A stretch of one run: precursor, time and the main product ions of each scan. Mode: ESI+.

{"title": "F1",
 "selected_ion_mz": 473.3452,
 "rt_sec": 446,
 "mz": [87.0431, 107.9670, 123.1174, 123.9527, 133.0842, 139.0956, 151.0155, 154.9104, 172.0992, 173.1059, 178.9431, 218.9457, 230.1377, 240.0798, 254.0997, 259.0998, 271.0041, 278.9028, 286.9924, 301.8653, 304.9648, 307.1212, 363.8155, 365.1592, 427.3535, 459.2116, 466.3498, 473.3449],
 "rel": [82, 61, 83, 71, 66, 62, 66, 68, 224, 65, 75, 65, 83, 75, 96, 71, 66, 65, 82, 65, 71, 71, 99, 74, 64, 69, 96, 1000]}

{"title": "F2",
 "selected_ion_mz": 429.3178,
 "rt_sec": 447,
 "mz": [101.0752, 118.0676, 153.0575, 172.0933, 186.0522, 186.1064, 196.0934, 202.1051, 209.1151, 212.0463, 217.0903, 226.9487, 246.9502, 262.8608, 295.0337, 303.1411, 306.8668, 307.9962, 311.2944, 311.3550, 312.2899, 323.2361, 341.2673, 343.2238, 346.8136, 357.2055, 371.1964, 429.3174],
 "rel": [53, 70, 55, 80, 61, 53, 58, 50, 68, 63, 60, 49, 51, 54, 54, 65, 54, 54, 138, 77, 57, 49, 58, 119, 57, 56, 51, 1000]}

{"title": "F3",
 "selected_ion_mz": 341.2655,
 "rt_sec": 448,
 "mz": [100.9912, 114.0945, 123.1129, 124.1098, 129.0689, 148.0856, 164.9299, 167.0414, 172.0927, 177.0491, 185.0230, 201.1113, 202.0597, 204.0145, 207.0586, 209.0833, 221.9772, 239.1918, 240.0997, 256.1573, 258.1276, 258.1680, 282.8710, 283.6976, 284.1465, 296.3361, 303.1825, 341.2661],
 "rel": [73, 78, 105, 89, 90, 67, 61, 73, 89, 78, 55, 93, 67, 68, 57, 74, 67, 62, 65, 80, 55, 61, 61, 55, 54, 68, 65, 1000]}

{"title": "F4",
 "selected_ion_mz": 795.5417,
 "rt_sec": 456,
 "mz": [117.0910, 121.0677, 140.9069, 179.1186, 205.1036, 219.1251, 222.8727, 253.1370, 265.1769, 271.2625, 273.0008, 279.8962, 292.8418, 326.9569, 331.1693, 379.1190, 426.0061, 442.8252, 456.1191, 474.7810, 481.9253, 504.9642, 565.7775, 577.2654, 619.8934, 706.2185, 707.3232, 795.5428],
 "rel": [53, 60, 65, 53, 52, 57, 58, 62, 68, 57, 55, 50, 67, 57, 57, 55, 51, 55, 68, 55, 85, 76, 75, 68, 58, 56, 51, 1000]}

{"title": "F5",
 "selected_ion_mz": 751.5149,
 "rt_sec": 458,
 "mz": [120.9889, 124.0788, 129.0580, 136.1265, 153.1091, 156.9435, 165.0176, 172.0996, 184.1694, 221.1338, 226.9452, 227.2542, 247.2066, 254.1138, 362.1713, 368.3505, 403.8793, 404.9109, 408.7566, 416.7947, 427.0490, 545.2260, 585.8331, 634.8024, 659.3398, 724.2269, 749.5453, 751.5141],
 "rel": [47, 58, 40, 47, 40, 45, 40, 93, 39, 43, 39, 40, 40, 56, 42, 46, 40, 40, 40, 55, 47, 40, 39, 40, 55, 44, 41, 1000]}

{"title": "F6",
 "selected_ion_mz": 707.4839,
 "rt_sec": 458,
 "mz": [89.0584, 94.0710, 105.0676, 121.0633, 134.0936, 164.9304, 172.0985, 177.1073, 184.0721, 212.0896, 231.0644, 247.2146, 254.0982, 260.2081, 278.2322, 284.9044, 306.8562, 318.8827, 327.1942, 335.1975, 359.0264, 438.9137, 439.1053, 452.7285, 530.8929, 541.7451, 658.5538, 707.4926],
 "rel": [40, 36, 29, 39, 44, 58, 34, 30, 32, 32, 39, 29, 38, 29, 40, 35, 35, 31, 54, 39, 43, 31, 39, 30, 42, 30, 33, 1000]}

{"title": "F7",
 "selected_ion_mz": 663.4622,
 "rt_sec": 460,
 "mz": [127.1516, 131.0801, 135.0038, 137.0978, 159.1028, 163.0010, 163.1178, 175.1126, 181.0234, 219.9911, 222.8845, 233.0663, 236.8361, 249.1262, 255.1083, 291.2322, 333.9428, 342.2411, 351.2147, 355.9271, 391.8320, 398.7653, 409.1947, 428.9574, 572.9550, 622.0285, 661.1328, 663.4631],
 "rel": [53, 44, 34, 36, 37, 34, 42, 39, 35, 33, 41, 41, 32, 42, 35, 59, 32, 34, 37, 36, 35, 40, 38, 40, 42, 62, 35, 1000]}

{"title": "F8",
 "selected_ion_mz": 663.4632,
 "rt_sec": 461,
 "mz": [102.0731, 121.0630, 135.0108, 146.0964, 163.1129, 165.0931, 194.0795, 218.1257, 285.8349, 291.2281, 315.1872, 325.0796, 325.2087, 327.8097, 327.9753, 328.8341, 356.8901, 359.1962, 373.0275, 374.9576, 470.3814, 549.7434, 581.3571, 612.9630, 622.0280, 660.1880, 661.7521, 663.4640],
 "rel": [43, 30, 33, 33, 29, 49, 33, 25, 31, 61, 24, 23, 27, 26, 25, 27, 26, 33, 27, 26, 24, 24, 24, 28, 35, 34, 35, 1000]}

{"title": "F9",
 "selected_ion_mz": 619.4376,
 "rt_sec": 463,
 "mz": [245.9350, 287.9479, 288.9330, 289.9441, 290.0094, 290.9324, 292.9169, 329.9576, 331.9568, 333.9506, 349.9641, 351.9617, 353.9567, 371.9638, 391.9723, 393.9715, 395.9655, 413.9772, 415.9736, 455.9868, 457.9853, 475.9952, 477.9882, 478.9937, 540.0063, 541.0070, 558.0161, 619.4373],
 "rel": [45, 107, 44, 66, 52, 65, 43, 46, 119, 62, 45, 95, 46, 44, 64, 164, 77, 176, 114, 260, 52, 255, 388, 48, 1000, 136, 418, 655]}

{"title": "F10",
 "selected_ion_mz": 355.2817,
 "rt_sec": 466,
 "mz": [81.0675, 89.9406, 109.1083, 113.0750, 114.0900, 119.0722, 124.0855, 134.9692, 148.0864, 158.0840, 180.0966, 186.1201, 190.1204, 217.2017, 230.1383, 231.1583, 240.1646, 244.2147, 254.1378, 255.2288, 283.2158, 294.1329, 303.1917, 308.1569, 313.2875, 335.2415, 353.2688, 355.2812],
 "rel": [82, 69, 127, 79, 79, 69, 96, 92, 112, 88, 67, 73, 85, 80, 131, 95, 76, 88, 80, 79, 67, 82, 91, 66, 105, 64, 73, 1000]}

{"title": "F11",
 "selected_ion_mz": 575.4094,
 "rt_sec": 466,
 "mz": [120.0614, 135.0801, 142.9558, 144.0776, 156.9436, 170.0874, 172.0970, 184.9069, 201.9441, 227.9893, 229.1646, 233.0726, 247.2015, 259.9550, 268.1087, 275.1635, 291.2214, 314.0235, 328.2274, 337.0969, 345.9996, 358.1984, 431.1265, 472.2504, 510.1154, 521.6257, 573.3210, 575.4100],
 "rel": [82, 58, 82, 101, 63, 66, 90, 64, 61, 55, 88, 83, 90, 70, 58, 70, 77, 65, 60, 59, 64, 73, 59, 76, 61, 76, 57, 1000]}

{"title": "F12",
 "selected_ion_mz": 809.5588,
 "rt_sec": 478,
 "mz": [98.1032, 123.9397, 133.0833, 161.0197, 175.0918, 201.0213, 213.1393, 219.0723, 243.0851, 246.8753, 251.9872, 252.1576, 268.9656, 320.8779, 344.2416, 358.7744, 374.8114, 432.8622, 446.7713, 446.9268, 471.1581, 472.9377, 482.1047, 485.1259, 598.1397, 615.6887, 736.2569, 809.5635],
 "rel": [35, 39, 65, 47, 36, 51, 52, 36, 37, 43, 43, 37, 38, 54, 43, 44, 42, 42, 38, 40, 36, 40, 36, 43, 36, 44, 36, 1000]}

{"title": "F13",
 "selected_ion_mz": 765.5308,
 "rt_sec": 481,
 "mz": [124.1011, 135.0016, 158.0865, 158.9651, 162.0532, 174.0542, 186.1201, 208.8853, 209.0864, 268.1153, 273.2441, 295.0475, 329.0420, 373.2296, 381.3097, 412.9238, 479.2627, 564.9838, 568.0266, 583.8335, 592.9773, 625.2963, 635.3241, 649.8958, 686.4512, 695.9119, 700.6771, 765.5323],
 "rel": [99, 71, 95, 76, 80, 79, 82, 74, 82, 134, 83, 104, 92, 74, 71, 77, 76, 85, 77, 73, 76, 76, 102, 92, 93, 99, 76, 1000]}

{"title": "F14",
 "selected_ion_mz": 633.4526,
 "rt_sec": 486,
 "mz": [80.9489, 82.9490, 85.1050, 146.0988, 161.1181, 164.0868, 172.0970, 175.1339, 221.1429, 235.0863, 252.9064, 254.1029, 277.8877, 303.1136, 308.2127, 328.2286, 333.1552, 339.2174, 367.1032, 373.2292, 395.3547, 438.1313, 542.7780, 561.8220, 605.8273, 606.8848, 629.8784, 633.4534],
 "rel": [24, 24, 34, 22, 29, 26, 40, 31, 26, 23, 22, 25, 21, 21, 24, 24, 23, 38, 23, 28, 30, 24, 22, 28, 25, 25, 27, 1000]}

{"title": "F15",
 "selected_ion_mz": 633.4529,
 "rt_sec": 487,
 "mz": [90.9806, 143.0200, 158.9602, 161.9644, 167.1032, 184.8792, 186.0956, 188.0235, 196.8625, 220.9714, 223.8772, 233.0453, 233.1667, 254.0965, 260.8436, 302.2072, 328.2273, 376.8656, 427.3123, 488.2046, 508.2625, 511.2880, 532.3877, 537.4504, 605.3232, 606.3754, 606.8699, 633.4525],
 "rel": [53, 53, 49, 58, 41, 46, 48, 45, 43, 43, 47, 57, 46, 53, 48, 43, 40, 49, 42, 56, 41, 53, 43, 42, 47, 48, 43, 1000]}

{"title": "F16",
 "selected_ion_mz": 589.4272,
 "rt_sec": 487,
 "mz": [145.0769, 164.9232, 202.9879, 217.0201, 224.0527, 239.0136, 254.0965, 271.9277, 311.0323, 324.2091, 346.8247, 357.9575, 362.1911, 375.2463, 395.2004, 418.2656, 443.2858, 456.9902, 475.3138, 530.3698, 531.3664, 550.7973, 559.0150, 561.3176, 569.7667, 585.4100, 587.2056, 589.4252],
 "rel": [24, 25, 25, 24, 21, 27, 27, 21, 23, 22, 24, 22, 32, 22, 25, 22, 23, 22, 48, 40, 21, 22, 24, 23, 25, 29, 30, 1000]}

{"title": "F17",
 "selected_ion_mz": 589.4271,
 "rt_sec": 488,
 "mz": [80.9476, 124.0766, 125.0041, 142.0870, 172.0950, 198.8593, 200.1623, 205.1093, 215.1263, 240.0751, 257.9872, 292.9202, 301.1815, 316.9579, 322.8680, 323.1503, 328.8399, 362.1880, 418.2622, 419.2477, 451.0888, 531.3146, 547.3451, 555.3654, 562.3543, 569.0027, 587.4347, 589.4272],
 "rel": [29, 25, 28, 26, 64, 36, 27, 26, 38, 26, 35, 26, 25, 26, 25, 32, 27, 28, 29, 41, 25, 28, 27, 27, 33, 26, 28, 1000]}

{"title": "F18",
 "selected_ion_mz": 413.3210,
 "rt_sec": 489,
 "mz": [111.0880, 124.0921, 130.0919, 156.9884, 164.9206, 165.1126, 172.0939, 178.0798, 184.1992, 198.0834, 198.1030, 207.1245, 230.1316, 232.0599, 233.0483, 258.2235, 285.1697, 291.0754, 301.1420, 315.1870, 316.2009, 339.2392, 341.2195, 352.1135, 355.1943, 367.0116, 411.4687, 413.3243],
 "rel": [77, 58, 61, 65, 82, 83, 84, 54, 95, 61, 58, 56, 53, 78, 57, 64, 65, 60, 78, 66, 57, 60, 79, 52, 59, 57, 53, 1000]}

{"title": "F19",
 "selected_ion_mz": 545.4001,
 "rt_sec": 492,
 "mz": [107.9671, 124.9398, 125.0598, 132.9880, 142.9203, 158.0791, 162.9049, 164.9234, 171.1082, 172.0952, 186.1094, 198.9185, 202.0771, 205.9220, 235.9775, 242.8498, 254.1031, 254.8929, 311.2572, 325.2700, 331.1735, 337.0717, 343.2082, 358.2890, 377.2174, 543.3716, 543.4318, 545.4014],
 "rel": [60, 50, 72, 82, 54, 76, 54, 65, 69, 55, 55, 71, 55, 66, 61, 65, 67, 56, 62, 67, 50, 56, 61, 62, 75, 60, 51, 1000]}

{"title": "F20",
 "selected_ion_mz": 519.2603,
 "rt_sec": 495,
 "mz": [110.0345, 161.1257, 172.0952, 177.9102, 207.1075, 240.0754, 243.1441, 247.1472, 251.0390, 254.1125, 275.9490, 289.9201, 296.1311, 328.2311, 333.2134, 344.9688, 351.2451, 363.1704, 381.2981, 383.8063, 417.2378, 420.2303, 430.7718, 436.2442, 452.3696, 516.3583, 517.4510, 519.2601],
 "rel": [64, 62, 51, 51, 66, 60, 55, 59, 51, 65, 53, 51, 51, 68, 57, 50, 56, 57, 50, 50, 64, 59, 55, 64, 57, 55, 51, 1000]}

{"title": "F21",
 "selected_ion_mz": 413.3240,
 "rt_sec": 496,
 "mz": [63.0713, 87.0399, 97.0740, 101.0593, 121.1029, 162.9861, 165.1277, 172.0991, 186.1093, 186.9131, 194.0775, 200.1513, 209.0032, 215.1878, 224.0170, 225.2121, 240.0755, 241.9521, 250.1161, 282.0495, 296.1757, 329.0494, 342.2270, 353.2041, 355.2772, 374.7578, 402.8059, 413.3230],
 "rel": [31, 29, 49, 36, 41, 36, 31, 48, 29, 32, 35, 31, 37, 29, 34, 29, 29, 29, 27, 27, 41, 33, 31, 36, 32, 29, 29, 1000]}

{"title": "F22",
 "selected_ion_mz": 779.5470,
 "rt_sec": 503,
 "mz": [90.9774, 101.0632, 107.0352, 133.0841, 164.9309, 165.0816, 177.0810, 179.0974, 184.0724, 195.0619, 212.1332, 218.9173, 231.1204, 234.9949, 249.9118, 264.0904, 297.8269, 316.9120, 322.9931, 382.9030, 398.8291, 424.0267, 458.2066, 458.3002, 475.9343, 487.1334, 509.9627, 779.5444],
 "rel": [53, 46, 40, 39, 43, 50, 42, 48, 50, 40, 41, 46, 50, 43, 43, 47, 57, 45, 43, 52, 45, 45, 56, 43, 41, 44, 43, 1000]}

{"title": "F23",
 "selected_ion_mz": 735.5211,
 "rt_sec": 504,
 "mz": [115.0753, 117.0903, 131.0689, 165.0969, 168.1045, 177.1128, 185.1178, 188.0999, 189.8518, 197.7814, 207.7890, 216.9235, 226.0332, 242.8557, 251.1861, 263.1672, 267.8516, 293.1653, 396.9256, 429.0155, 504.3035, 562.8120, 582.8826, 641.9510, 699.9877, 702.3673, 723.4786, 735.5218],
 "rel": [30, 45, 45, 27, 25, 29, 26, 27, 26, 53, 27, 25, 26, 39, 26, 27, 29, 27, 32, 33, 31, 26, 26, 26, 31, 33, 28, 1000]}

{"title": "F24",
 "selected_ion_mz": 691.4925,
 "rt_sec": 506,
 "mz": [82.9435, 101.0612, 102.0691, 117.0523, 117.0948, 124.0403, 135.0131, 146.0940, 146.9146, 168.1122, 178.1143, 193.1186, 197.7926, 212.2404, 213.1131, 239.9767, 302.6741, 327.8997, 393.2622, 402.7497, 440.9657, 469.3755, 519.1992, 525.8845, 549.0956, 554.3774, 566.6673, 691.4940],
 "rel": [25, 23, 38, 23, 29, 22, 31, 24, 23, 24, 23, 29, 28, 23, 27, 25, 29, 28, 30, 23, 31, 29, 24, 28, 23, 23, 27, 1000]}

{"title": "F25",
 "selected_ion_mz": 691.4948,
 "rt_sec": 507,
 "mz": [102.0686, 124.0828, 124.9351, 133.0865, 140.0704, 146.0892, 149.0842, 155.0985, 158.9626, 172.1021, 191.1306, 202.0374, 247.1743, 255.1052, 305.1003, 309.1587, 312.6897, 369.8281, 377.2356, 381.2437, 389.2550, 449.2921, 458.3089, 525.3513, 583.8959, 612.9094, 689.4862, 691.4941],
 "rel": [52, 94, 48, 46, 43, 40, 55, 41, 41, 64, 69, 43, 54, 42, 44, 41, 51, 51, 43, 40, 43, 48, 42, 57, 40, 51, 46, 1000]}

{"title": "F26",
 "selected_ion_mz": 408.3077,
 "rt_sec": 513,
 "mz": [87.0436, 94.0284, 108.0408, 109.0461, 122.0621, 136.0757, 137.0807, 145.0578, 150.0919, 155.0342, 159.0781, 164.1060, 172.1021, 178.1204, 178.1622, 184.8866, 192.1359, 206.1516, 207.1519, 214.2555, 221.1768, 250.1774, 251.1800, 266.0872, 266.1725, 267.1722, 355.0149, 406.2277],
 "rel": [106, 142, 189, 86, 84, 100, 181, 89, 105, 87, 90, 354, 128, 453, 90, 134, 134, 147, 111, 80, 242, 1000, 207, 80, 226, 143, 83, 84]}

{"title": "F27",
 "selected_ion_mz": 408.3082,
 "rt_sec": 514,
 "mz": [81.0228, 94.0270, 108.0409, 114.0539, 132.9902, 136.0746, 150.0900, 152.0949, 164.1039, 171.1288, 178.1195, 184.8925, 192.1358, 193.1353, 206.1170, 206.1522, 220.1658, 221.1728, 248.1571, 250.1780, 250.2889, 251.1828, 266.1721, 267.1948, 277.2253, 327.2269, 329.1863, 408.3080],
 "rel": [57, 153, 89, 52, 65, 149, 103, 56, 217, 61, 296, 53, 222, 76, 103, 156, 96, 203, 154, 1000, 52, 83, 256, 62, 62, 50, 50, 50]}

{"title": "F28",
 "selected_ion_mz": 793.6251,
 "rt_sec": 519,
 "mz": [94.0281, 108.0411, 136.0740, 137.0809, 150.0887, 151.0947, 164.1049, 165.1096, 178.1210, 179.1245, 192.1369, 193.1435, 206.1512, 207.1572, 220.1662, 221.1747, 222.1801, 248.1626, 249.1671, 250.1777, 251.1811, 266.1725, 267.1759, 294.1656, 362.3004, 363.3057, 408.3064, 409.3090],
 "rel": [51, 34, 53, 57, 38, 53, 99, 46, 95, 48, 58, 34, 136, 30, 98, 1000, 193, 66, 50, 907, 139, 239, 30, 38, 93, 76, 58, 48]}

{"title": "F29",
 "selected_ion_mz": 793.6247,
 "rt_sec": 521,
 "mz": [81.0156, 89.0640, 124.0790, 140.0703, 143.1103, 150.0904, 164.1065, 172.1070, 192.1323, 193.1091, 206.1508, 220.1662, 221.1749, 221.2315, 234.1787, 250.1765, 251.1840, 256.8230, 266.1721, 278.2130, 307.7102, 377.0161, 459.9787, 496.3036, 526.9153, 537.3029, 745.3638, 792.0474],
 "rel": [90, 93, 98, 115, 128, 115, 95, 108, 167, 97, 138, 295, 808, 110, 98, 1000, 113, 95, 190, 93, 100, 93, 93, 98, 98, 92, 93, 117]}

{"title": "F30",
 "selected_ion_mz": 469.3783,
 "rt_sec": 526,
 "mz": [96.0775, 101.0652, 113.0391, 136.0779, 158.0839, 172.0981, 173.1059, 219.1752, 240.1183, 243.1687, 250.1787, 254.1011, 255.1371, 255.2292, 258.1166, 287.1761, 305.1974, 329.1789, 372.8201, 378.9875, 399.2302, 413.1984, 413.3035, 426.3675, 464.1498, 466.5250, 467.2948, 469.3758],
 "rel": [115, 174, 140, 145, 194, 733, 145, 140, 113, 103, 105, 142, 108, 113, 137, 270, 157, 120, 113, 132, 120, 103, 118, 100, 110, 221, 110, 1000]}

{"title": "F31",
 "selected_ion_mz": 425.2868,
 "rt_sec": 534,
 "mz": [85.1032, 96.0542, 109.1084, 111.0525, 136.0733, 162.9124, 163.0774, 166.1255, 169.1295, 197.0692, 202.1087, 206.0816, 213.1698, 216.8738, 240.1000, 247.1191, 265.0996, 287.1297, 288.1224, 328.1267, 339.0016, 368.3691, 380.4096, 383.2885, 385.2365, 386.2401, 403.0732, 425.2874],
 "rel": [114, 81, 98, 69, 91, 103, 74, 83, 81, 80, 78, 84, 104, 81, 74, 98, 87, 135, 71, 75, 71, 115, 97, 86, 1000, 307, 80, 917]}

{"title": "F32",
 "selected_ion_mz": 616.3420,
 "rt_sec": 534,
 "mz": [87.0455, 90.0689, 112.0499, 135.0086, 144.0825, 145.0171, 153.0921, 158.0841, 169.0985, 172.0977, 172.1302, 173.1010, 177.1138, 186.1153, 194.0813, 195.0814, 225.0897, 245.9797, 254.0996, 255.1045, 272.0788, 301.1370, 385.2382, 386.2376, 387.2455, 477.9916, 480.3734, 501.2679],
 "rel": [68, 68, 42, 57, 57, 41, 52, 73, 41, 1000, 48, 161, 43, 66, 49, 41, 41, 41, 760, 132, 43, 42, 125, 60, 78, 62, 46, 43]}

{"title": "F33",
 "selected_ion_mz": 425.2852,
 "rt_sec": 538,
 "mz": [93.0345, 145.1008, 153.0968, 160.1001, 164.0129, 171.1391, 172.0970, 173.0091, 184.0724, 184.9014, 186.1146, 191.0041, 237.1208, 254.0901, 261.7885, 264.1776, 327.8852, 343.2130, 345.1716, 363.2505, 365.1846, 368.1857, 369.2622, 385.2340, 385.2831, 386.2344, 387.2454, 425.2867],
 "rel": [98, 107, 92, 83, 73, 107, 171, 81, 63, 63, 65, 69, 62, 63, 63, 83, 66, 81, 76, 73, 63, 81, 92, 1000, 72, 305, 67, 902]}

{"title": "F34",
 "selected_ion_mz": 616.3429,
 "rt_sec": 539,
 "mz": [81.0746, 87.0473, 89.0584, 121.0655, 133.0887, 164.9232, 172.0973, 173.1014, 180.1366, 185.1178, 186.1179, 188.1053, 216.1101, 230.1376, 254.1007, 255.1016, 258.0830, 265.1673, 279.7965, 296.1069, 349.9641, 385.2327, 386.2389, 387.2373, 437.7858, 515.4232, 517.8589, 535.7739],
 "rel": [47, 50, 51, 47, 44, 48, 1000, 157, 44, 47, 71, 62, 51, 46, 628, 96, 57, 46, 53, 46, 53, 215, 81, 53, 49, 53, 47, 47]}

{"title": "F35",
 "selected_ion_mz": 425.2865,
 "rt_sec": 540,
 "mz": [91.0584, 107.9649, 115.9685, 120.0548, 138.0517, 145.9618, 148.0881, 163.0417, 165.0636, 169.0104, 172.0939, 185.0042, 200.1707, 202.1107, 221.0659, 243.0540, 258.7893, 262.1456, 284.8173, 287.1304, 287.1540, 313.2733, 315.1694, 367.3125, 385.2340, 386.2367, 395.1331, 425.2856],
 "rel": [121, 184, 93, 98, 89, 93, 124, 91, 89, 88, 99, 98, 98, 88, 106, 99, 89, 106, 96, 114, 129, 98, 89, 108, 980, 377, 104, 1000]}

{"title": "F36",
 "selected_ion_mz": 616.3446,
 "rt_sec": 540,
 "mz": [87.0474, 125.0063, 146.0195, 151.0594, 157.0582, 157.1080, 168.9794, 172.0972, 186.1189, 194.0774, 200.1342, 231.0947, 242.8430, 251.1734, 254.0992, 255.1063, 256.0970, 261.0395, 263.0788, 282.8310, 305.1000, 341.2966, 385.2354, 386.2383, 398.7933, 447.3091, 497.2958, 522.7612],
 "rel": [85, 60, 58, 70, 58, 54, 57, 870, 65, 96, 57, 63, 59, 77, 1000, 143, 58, 55, 54, 55, 58, 65, 261, 165, 55, 60, 59, 63]}

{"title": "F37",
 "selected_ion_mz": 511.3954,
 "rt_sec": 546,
 "mz": [87.0417, 137.1096, 151.1083, 161.1332, 172.1002, 184.9069, 203.1069, 208.0928, 215.1001, 252.8683, 254.1029, 268.1146, 282.1294, 282.9582, 295.0883, 329.2547, 357.0365, 357.2131, 386.2404, 395.2637, 399.2511, 426.1910, 469.3872, 470.3857, 471.3869, 496.9679, 509.3706, 511.3949],
 "rel": [37, 32, 50, 31, 43, 42, 34, 34, 46, 37, 32, 45, 55, 37, 32, 37, 36, 31, 33, 31, 92, 31, 47, 59, 35, 32, 51, 1000]}

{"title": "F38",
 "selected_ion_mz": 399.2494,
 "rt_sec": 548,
 "mz": [80.9475, 106.0665, 115.9650, 132.0882, 133.9732, 153.1313, 159.9642, 160.0648, 161.0171, 162.9886, 166.1382, 167.9472, 171.0143, 172.1028, 172.1341, 214.2523, 226.1108, 228.2474, 272.0916, 296.0692, 298.9704, 302.8261, 312.2887, 315.2011, 352.1432, 357.9837, 384.1448, 399.2508],
 "rel": [97, 92, 109, 78, 80, 83, 75, 69, 69, 80, 89, 87, 84, 87, 91, 94, 71, 92, 92, 71, 84, 101, 87, 94, 98, 72, 80, 1000]}

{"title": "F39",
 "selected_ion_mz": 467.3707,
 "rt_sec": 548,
 "mz": [138.9103, 139.9009, 140.1479, 158.1039, 162.0503, 162.9072, 168.0992, 172.0992, 173.0979, 191.0040, 217.0785, 225.0865, 230.1014, 244.8550, 247.0470, 254.0964, 262.0168, 287.1808, 301.0469, 336.0280, 352.1768, 399.2410, 423.2326, 429.8186, 447.3636, 448.0830, 465.2382, 467.3691],
 "rel": [48, 38, 37, 38, 31, 57, 44, 70, 35, 38, 34, 41, 44, 32, 36, 33, 30, 68, 32, 33, 41, 54, 40, 33, 39, 35, 36, 1000]}

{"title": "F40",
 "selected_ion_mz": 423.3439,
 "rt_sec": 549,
 "mz": [77.0041, 81.0692, 93.0709, 123.1150, 126.9745, 131.0938, 138.0329, 140.0349, 150.0298, 157.0982, 158.9699, 167.0645, 171.0072, 172.0966, 172.1456, 173.0979, 187.0513, 195.0783, 198.1336, 221.0480, 254.0974, 283.2389, 308.0448, 326.2740, 356.3152, 421.2141, 421.3285, 423.3443],
 "rel": [99, 102, 82, 89, 97, 122, 99, 92, 82, 87, 99, 90, 82, 196, 124, 87, 99, 89, 104, 85, 162, 84, 87, 104, 80, 139, 94, 1000]}

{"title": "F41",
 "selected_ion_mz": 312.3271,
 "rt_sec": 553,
 "mz": [87.0435, 102.0891, 106.0747, 107.0516, 116.1077, 121.1005, 124.1098, 132.0631, 142.0562, 144.0799, 149.0210, 155.0588, 172.0905, 173.0914, 183.0300, 188.1189, 189.1128, 199.1454, 202.9935, 229.1765, 255.1465, 271.1664, 281.1535, 295.1327, 296.2780, 297.1616, 310.3168, 312.3246],
 "rel": [137, 103, 87, 91, 112, 86, 91, 100, 77, 102, 94, 164, 89, 105, 107, 80, 109, 98, 77, 98, 86, 162, 80, 78, 105, 103, 198, 1000]}

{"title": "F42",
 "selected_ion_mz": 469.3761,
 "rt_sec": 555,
 "mz": [89.0490, 109.1020, 122.1046, 141.0768, 151.9991, 172.0963, 181.0982, 187.0079, 196.1183, 254.0991, 255.2449, 263.9674, 287.1765, 288.1754, 290.1297, 303.1756, 303.2345, 315.2081, 316.9436, 327.2158, 363.0610, 368.2542, 413.3033, 427.1888, 466.5307, 467.3682, 467.5366, 469.3791],
 "rel": [155, 314, 160, 128, 162, 184, 177, 160, 130, 128, 135, 125, 378, 199, 125, 155, 128, 125, 170, 135, 138, 140, 162, 130, 133, 216, 256, 1000]}

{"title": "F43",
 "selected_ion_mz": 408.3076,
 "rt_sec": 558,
 "mz": [94.0241, 123.0775, 125.0650, 136.0824, 137.0791, 140.9752, 149.0233, 150.0876, 151.1008, 172.0967, 178.1238, 186.1198, 192.1348, 206.1507, 214.2479, 242.2883, 248.1628, 250.1762, 258.8915, 258.9875, 266.1678, 278.2155, 279.2080, 369.2085, 375.3153, 376.0706, 389.1446, 406.1757],
 "rel": [629, 305, 310, 249, 221, 301, 225, 404, 230, 465, 352, 291, 286, 375, 465, 221, 239, 1000, 239, 235, 225, 277, 268, 221, 221, 329, 253, 286]}

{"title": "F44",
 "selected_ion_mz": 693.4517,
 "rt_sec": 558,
 "mz": [102.0676, 104.0672, 107.0968, 108.0826, 117.0926, 124.0806, 146.0967, 154.0626, 164.0994, 168.1028, 173.0926, 177.1077, 183.0997, 190.1151, 197.7837, 232.0627, 247.8338, 258.1671, 259.1539, 290.6784, 313.1977, 429.1817, 437.2100, 496.3604, 505.3417, 536.6896, 621.4208, 693.4521],
 "rel": [111, 101, 104, 86, 178, 133, 194, 120, 96, 171, 130, 89, 92, 89, 98, 99, 181, 111, 87, 102, 104, 106, 182, 86, 182, 104, 146, 1000]}

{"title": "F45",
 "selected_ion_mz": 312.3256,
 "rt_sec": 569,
 "mz": [81.0710, 87.0602, 91.0527, 97.1033, 99.0823, 102.0932, 120.0526, 124.0862, 128.0725, 132.0517, 136.0918, 148.0591, 152.0703, 155.0563, 158.1551, 166.0793, 172.0886, 201.0957, 213.1117, 215.1338, 230.1527, 231.9842, 242.2519, 254.1397, 264.2680, 271.1704, 284.2907, 312.3245],
 "rel": [98, 101, 93, 115, 104, 158, 85, 80, 126, 86, 101, 82, 98, 101, 102, 80, 190, 106, 117, 104, 112, 139, 82, 123, 101, 190, 104, 1000]}

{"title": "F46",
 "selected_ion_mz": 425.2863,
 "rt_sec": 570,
 "mz": [94.0305, 99.0763, 152.9886, 153.0255, 158.9902, 159.1330, 164.9870, 175.0105, 179.0069, 181.9771, 185.1423, 192.0964, 194.1050, 195.0840, 196.9755, 197.1555, 199.0275, 207.1760, 234.0418, 254.1042, 255.1093, 276.1271, 297.1307, 330.8655, 407.2868, 423.2016, 423.3266, 425.2865],
 "rel": [65, 70, 58, 73, 62, 62, 102, 61, 120, 67, 81, 61, 69, 61, 69, 68, 68, 61, 75, 101, 108, 66, 69, 60, 61, 118, 119, 1000]}

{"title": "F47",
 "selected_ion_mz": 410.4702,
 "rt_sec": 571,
 "mz": [94.0222, 130.0873, 135.1170, 147.0833, 148.0883, 159.1183, 160.0296, 172.1013, 173.1084, 174.1222, 185.1306, 192.1392, 194.1881, 198.9546, 207.0901, 207.1731, 214.2494, 241.0681, 250.1739, 255.0449, 266.1718, 268.3072, 313.1853, 345.9476, 353.1961, 355.2916, 366.2235, 410.4717],
 "rel": [62, 85, 95, 76, 59, 65, 58, 165, 71, 89, 77, 80, 61, 58, 84, 72, 114, 67, 84, 63, 68, 62, 71, 63, 70, 63, 72, 1000]}

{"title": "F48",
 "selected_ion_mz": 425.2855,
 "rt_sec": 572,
 "mz": [107.0825, 130.9982, 149.1313, 151.1400, 161.1356, 172.9096, 173.0970, 179.0014, 194.0834, 197.1499, 198.9854, 199.0050, 199.0695, 203.0190, 203.0614, 207.0701, 210.1801, 213.0895, 229.1493, 231.1128, 241.0835, 255.0956, 257.0236, 365.1997, 366.1892, 423.2284, 423.3278, 425.2863],
 "rel": [98, 80, 67, 76, 71, 109, 83, 105, 68, 67, 65, 76, 67, 68, 72, 69, 76, 65, 73, 73, 82, 69, 79, 78, 69, 124, 132, 1000]}

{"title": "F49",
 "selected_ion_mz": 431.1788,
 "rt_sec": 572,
 "mz": [102.0650, 103.0435, 133.0840, 142.0846, 152.0849, 173.0770, 173.1084, 176.1218, 184.8910, 186.9699, 197.0829, 204.9840, 206.9900, 245.0759, 251.0487, 252.0437, 254.1027, 255.0639, 279.2480, 319.2520, 373.0694, 397.1789, 415.1465, 416.1515, 428.3936, 429.1900, 429.3136, 431.1770],
 "rel": [127, 90, 103, 82, 84, 84, 90, 82, 90, 87, 87, 101, 79, 98, 101, 84, 82, 87, 106, 77, 92, 93, 193, 113, 87, 80, 101, 1000]}

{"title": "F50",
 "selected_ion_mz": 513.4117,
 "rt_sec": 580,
 "mz": [87.0435, 95.0861, 119.0851, 125.9863, 127.0709, 133.0818, 147.0519, 171.1339, 180.1072, 184.8871, 189.1647, 190.9051, 193.0897, 194.0773, 195.1312, 206.1442, 218.2019, 226.8977, 247.0251, 254.0869, 282.1359, 319.2912, 324.9684, 405.2991, 415.3673, 511.3924, 511.5126, 513.4113],
 "rel": [50, 68, 109, 50, 44, 43, 51, 51, 49, 50, 49, 47, 48, 45, 43, 49, 45, 57, 45, 45, 57, 47, 52, 45, 64, 119, 45, 1000]}

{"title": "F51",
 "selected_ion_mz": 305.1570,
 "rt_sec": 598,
 "mz": [88.9964, 94.0632, 105.0635, 107.0516, 124.0854, 139.9926, 144.0536, 152.0653, 153.0648, 159.1279, 164.9614, 165.0942, 166.9848, 168.9845, 178.1168, 178.9749, 179.0467, 182.0762, 194.9738, 198.1085, 207.9722, 209.9639, 212.2402, 279.1615, 284.0358, 292.2025, 303.1393, 305.1581],
 "rel": [80, 83, 76, 237, 85, 76, 97, 83, 78, 92, 97, 163, 99, 106, 78, 85, 78, 88, 99, 85, 80, 94, 90, 80, 87, 104, 230, 1000]}

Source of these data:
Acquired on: maXis
This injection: run type: blank; method: C18 reversed phase, positive mode, LC-MS/MS, maXis Impact
Dataset: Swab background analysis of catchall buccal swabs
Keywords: Swab background
